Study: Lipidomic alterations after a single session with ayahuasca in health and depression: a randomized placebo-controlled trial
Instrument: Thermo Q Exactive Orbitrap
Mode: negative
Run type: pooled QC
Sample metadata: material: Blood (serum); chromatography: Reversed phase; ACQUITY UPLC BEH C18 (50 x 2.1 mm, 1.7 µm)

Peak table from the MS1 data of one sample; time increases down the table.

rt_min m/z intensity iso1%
13.16 457.2446 2.1e5 -
13.16 457.2803 1.7e5 -
13.16 399.2026 1.7e5 -
13.17 416.9203 2.8e5 -
13.17 131.0714 2.3e5 -
13.17 425.0533 2.2e5 -
13.17 291.1450 2.0e5 -
13.17 403.2699 1.9e5 -
13.17 478.2299 1.9e5 -
13.17 253.1076 1.8e5 -
13.17 327.1061 1.5e5 -
13.18 311.2596 1.7e5 -
13.20 332.9203 4.0e5 -
13.20 169.0507 3.2e5 -
13.20 338.9374 3.1e5 -
13.20 225.9945 3.0e5 -
13.20 247.1186 2.6e5 -
13.20 257.0520 2.4e5 -
13.20 229.0717 2.0e5 -
13.20 269.1028 2.0e5 -
13.20 340.9341 1.9e5 -
13.20 141.0533 1.8e5 -
13.21 203.0093 2.9e5 -
13.21 145.0869 2.4e5 -
13.21 365.9560 2.4e5 -
13.21 343.2127 2.0e5 -
13.21 256.9344 1.9e5 -
13.21 473.2388 1.8e5 -
13.22 414.9234 4.1e5 -
13.22 541.3231 3.4e5 -
13.22 388.0298 3.3e5 -
13.22 742.5391 3.2e5 -
13.22 496.9263 2.4e5 -
13.22 551.3441 2.0e5 -
13.23 615.3239 4.1e5 -
13.23 199.0456 3.8e5 -
13.23 149.0094 2.9e5 -
13.23 112.0768 2.5e5 -
13.23 526.9877 2.5e5 -
13.23 255.0488 2.4e5 -
13.24 551.0323 3.6e5 -
13.24 125.0431 3.5e5 -
13.24 334.9175 3.2e5 -
13.24 441.9425 3.2e5 -
13.24 364.9788 3.0e5 -
13.24 489.2704 2.8e5 -
13.24 150.0018 2.0e5 -
13.26 241.0711 3.3e5 -
13.26 547.3116 3.0e5 -
13.26 250.9815 2.8e5 -
13.26 678.9587 2.8e5 -
13.26 358.9461 2.7e5 -
13.26 455.0139 2.5e5 -
13.26 194.9886 2.3e5 -
13.26 196.9516 1.9e5 -
13.27 199.0613 3.4e5 -
13.27 307.9976 2.8e5 -
13.27 472.0037 2.5e5 -
13.27 937.8963 2.2e5 -
13.27 201.0306 2.2e5 -
13.28 274.9717 4.0e5 -
13.28 100.9336 3.4e5 -
13.28 443.0457 2.8e5 -
13.28 225.0379 2.6e5 -
13.28 251.0536 2.3e5 -
13.28 241.0566 2.1e5 -
13.29 198.9756 4.1e5 -
13.29 468.3082 3.4e5 -
13.29 522.9684 2.8e5 -
13.29 140.9722 2.3e5 -
13.29 117.0557 2.2e5 -
13.29 439.9711 2.2e5 -
13.29 684.9765 2.0e5 -
13.30 287.0447 4.1e5 -
13.30 547.9900 3.2e5 -
13.30 819.5948 3.2e5 -
13.30 303.0399 3.0e5 -
13.30 314.9278 2.7e5 -
13.30 242.0282 2.7e5 -
13.30 125.0608 2.4e5 -
13.30 396.9308 2.2e5 -
13.30 315.0398 2.1e5 -
13.30 660.5547 1.7e5 -
13.32 254.9611 4.2e5 -
13.32 213.0769 4.0e5 -
13.32 498.9661 3.2e5 -
13.32 385.0022 3.1e5 -
13.32 402.9980 3.0e5 -
13.32 129.9757 3.0e5 -
13.32 550.9209 2.4e5 -
13.32 220.9809 2.3e5 -
13.32 385.0433 2.2e5 -
13.32 467.0047 1.8e5 -
13.32 348.9662 1.7e5 -
13.33 483.0017 3.0e5 -
13.33 560.9885 2.9e5 -
13.33 146.0540 2.5e5 -
13.33 328.8849 2.4e5 -
13.33 412.8959 2.3e5 -
13.33 381.2623 2.0e5 -
